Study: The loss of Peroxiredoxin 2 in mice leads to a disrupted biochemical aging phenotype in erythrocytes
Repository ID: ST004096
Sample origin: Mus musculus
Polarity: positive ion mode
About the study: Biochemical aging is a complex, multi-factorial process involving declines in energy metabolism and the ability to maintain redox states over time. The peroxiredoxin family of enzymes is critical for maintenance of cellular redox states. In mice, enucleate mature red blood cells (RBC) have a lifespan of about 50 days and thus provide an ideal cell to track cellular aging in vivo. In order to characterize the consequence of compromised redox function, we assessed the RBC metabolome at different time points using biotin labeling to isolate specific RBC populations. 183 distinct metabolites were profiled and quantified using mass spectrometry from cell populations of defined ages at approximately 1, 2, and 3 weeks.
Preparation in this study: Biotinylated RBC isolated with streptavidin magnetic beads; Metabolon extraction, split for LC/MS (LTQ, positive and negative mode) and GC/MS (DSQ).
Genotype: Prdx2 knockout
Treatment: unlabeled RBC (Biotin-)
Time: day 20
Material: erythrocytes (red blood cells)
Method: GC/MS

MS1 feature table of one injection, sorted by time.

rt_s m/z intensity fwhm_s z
868 251.0 6.5e4 2 -
869 71.9 8.2e4 6 -
869 416.2 7.2e4 2 -
869 298.9 7.7e4 2 -
869 205.2 1.5e5 10 -
869 415.1 9.0e4 5 -
870 132.7 1.3e5 3 -
870 210.9 6.8e4 1 -
870 129.0 1.0e5 5 -
870 77.1 7.7e4 3 -
870 78.0 7.6e4 3 -
870 96.8 6.9e4 3 -
871 133.1 2.5e5 3 -
871 116.8 1.0e5 1 -
871 177.1 1.0e5 2 -
871 266.3 7.7e4 2 -
871 340.5 1.4e5 2 -
872 206.3 3.3e5 7 -
872 179.1 7.0e4 4 -
873 429.4 9.6e4 1 -
873 132.3 7.4e4 2 -
873 431.2 7.1e4 2 -
873 118.7 9.3e4 3 -
873 93.1 8.6e4 3 -
873 95.3 8.6e4 1 -
873 401.0 8.3e4 1 -
873 131.1 8.2e4 4 -
873 135.1 8.2e4 3 -
874 59.1 9.2e4 3 -
874 266.3 6.9e4 3 -
874 132.7 1.5e5 3 -
874 339.6 7.1e4 1 -
875 280.0 7.8e4 2 -
875 356.1 7.5e4 4 -
875 144.9 6.7e4 2 -
875 116.9 8.9e4 2 -
875 163.1 7.4e4 2 -
875 280.7 1.9e5 2 -
875 177.1 1.0e5 4 -
875 253.2 8.6e4 1 -
875 55.2 8.1e4 1 -
875 203.9 7.8e4 2 -
876 165.1 7.0e4 2 1
876 206.0 1.9e5 3 -
876 340.3 9.2e4 3 -
877 204.3 8.1e4 5 -
877 146.5 1.6e5 2 -
877 203.6 6.8e4 3 -
878 502.9 7.1e4 2 -
878 251.0 8.2e4 3 -
878 128.9 8.1e4 2 -
878 119.0 7.5e4 5 -
878 145.3 6.5e4 3 -
879 299.2 9.4e4 5 -
879 209.9 7.7e4 1 -
879 119.2 1.6e5 1 -
879 134.1 9.7e4 1 -
879 129.1 9.3e4 3 -
879 189.9 8.5e4 2 -
879 144.9 8.2e4 1 -
879 163.1 7.9e4 1 -
879 217.1 7.9e4 1 -
879 146.2 6.5e4 2 -
879 103.1 8.7e4 2 -
879 194.1 7.1e4 1 -
879 117.1 7.1e4 2 -
881 248.9 1.0e5 3 -
881 133.6 8.8e4 2 -
882 356.5 1.7e5 2 -
882 316.4 1.1e5 2 -
882 372.3 2.7e5 2 -
882 172.4 2.0e5 2 -
882 222.3 1.8e5 2 -
882 371.4 1.5e5 2 -
882 344.3 1.5e5 2 -
882 289.3 1.4e5 2 -
882 448.5 9.7e4 2 -
882 236.2 8.5e4 2 -
882 278.1 7.3e4 2 -
882 362.3 7.1e4 1 -
882 463.5 6.8e4 2 -
883 372.6 2.6e5 2 -
883 86.2 2.6e5 2 -
883 114.2 2.0e5 1 -
883 262.3 1.8e5 2 -
883 357.4 1.8e5 2 -
883 100.2 1.8e5 2 -
883 356.2 1.7e5 3 -
883 60.1 1.3e5 3 -
883 87.1 1.2e5 2 -
883 288.4 1.1e5 2 -
883 428.7 9.9e4 1 -
883 415.1 8.7e4 6 -
883 192.2 3.5e5 2 -
883 180.2 3.1e5 2 -
883 287.2 2.4e5 1 -
883 312.4 2.3e5 2 -
883 86.1 2.3e5 2 -
883 456.2 1.2e5 1 -
883 265.2 1.2e5 3 -
883 252.7 1.1e5 2 -
883 317.3 1.1e5 2 -
883 296.3 7.6e4 2 -
883 316.0 7.5e4 2 -
883 293.8 7.3e4 1 -
883 309.7 7.2e4 2 -
883 238.2 6.8e4 2 -
883 453.7 6.7e4 2 -
883 154.2 3.3e5 2 -
883 254.1 3.2e5 2 -
883 66.2 3.2e5 1 -
883 300.3 3.1e5 1 -
883 244.3 3.1e5 1 -
883 198.2 3.0e5 2 -
883 351.2 3.0e5 1 -
883 54.2 2.9e5 2 -
883 232.3 2.8e5 2 -
883 230.2 2.8e5 1 -
883 258.4 2.5e5 2 -
883 253.2 2.4e5 2 -
883 429.3 2.4e5 4 -
883 323.9 2.3e5 1 -
883 267.1 2.3e5 5 -
883 140.2 2.2e5 2 -
883 239.3 2.0e5 2 -
883 210.9 2.0e5 1 -
883 287.5 1.8e5 2 -
883 315.3 1.8e5 2 -
883 297.3 1.7e5 1 -
883 363.4 1.5e5 1 -
883 223.2 1.5e5 2 -
883 348.8 1.5e5 2 -
883 102.2 1.5e5 2 -
883 362.8 1.4e5 2 -
883 303.3 1.4e5 2 -
883 441.2 1.3e5 2 -
883 284.0 1.2e5 2 -
883 416.3 1.1e5 1 1
883 269.1 1.1e5 3 -
883 350.1 1.0e5 1 -
883 304.3 9.5e4 1 -
883 290.3 9.5e4 2 -
883 271.0 9.5e4 3 -
883 237.4 8.8e4 2 -
883 272.1 8.8e4 2 -
883 264.4 8.4e4 2 -
883 321.5 7.6e4 2 -
883 295.4 7.4e4 2 -
883 431.3 7.3e4 3 -
883 347.7 6.8e4 2 -
883 361.8 6.7e4 2 -
883 401.3 6.7e4 3 -
883 61.1 3.6e5 1 -
883 456.6 3.5e5 1 -
883 212.3 3.5e5 1 -
883 194.2 3.3e5 2 -
883 211.2 3.2e5 2 -
883 168.2 3.2e5 2 -
883 65.1 3.1e5 2 -
883 243.2 3.0e5 2 -
883 365.9 2.9e5 1 -
883 253.7 2.8e5 1 -
883 342.1 2.5e5 2 -
883 226.4 2.4e5 1 -
883 225.3 2.1e5 1 -
883 350.3 2.0e5 1 -
883 210.2 1.9e5 2 -
883 240.3 1.9e5 2 -
883 251.1 1.8e5 2 -
883 285.3 1.8e5 1 -
883 271.4 1.7e5 1 -
883 298.4 1.6e5 2 -
883 345.3 1.5e5 2 1
883 250.3 1.4e5 2 -
883 269.3 1.3e5 2 -
883 224.3 1.3e5 1 -
883 323.0 1.2e5 2 -
883 252.1 1.1e5 2 -
883 88.0 1.1e5 3 -
883 337.9 1.0e5 1 -
883 286.2 9.1e4 2 -
883 268.2 8.9e4 2 -
883 453.2 8.8e4 1 -
883 270.2 8.7e4 2 -
883 427.6 8.5e4 2 -
883 291.3 8.5e4 1 -
883 387.4 7.8e4 1 -
883 452.4 7.6e4 2 -
883 348.1 7.2e4 2 -
883 426.8 7.2e4 1 -
883 425.4 6.7e4 1 -
883 322.2 6.5e4 2 -
883 347.3 6.4e4 2 -
884 88.6 9.9e4 1 -
884 279.2 6.9e4 2 -
884 429.1 1.7e5 4 -
884 333.0 8.8e4 1 -
885 430.3 1.1e5 3 -
885 266.4 8.5e4 2 -
885 458.6 7.1e4 2 -
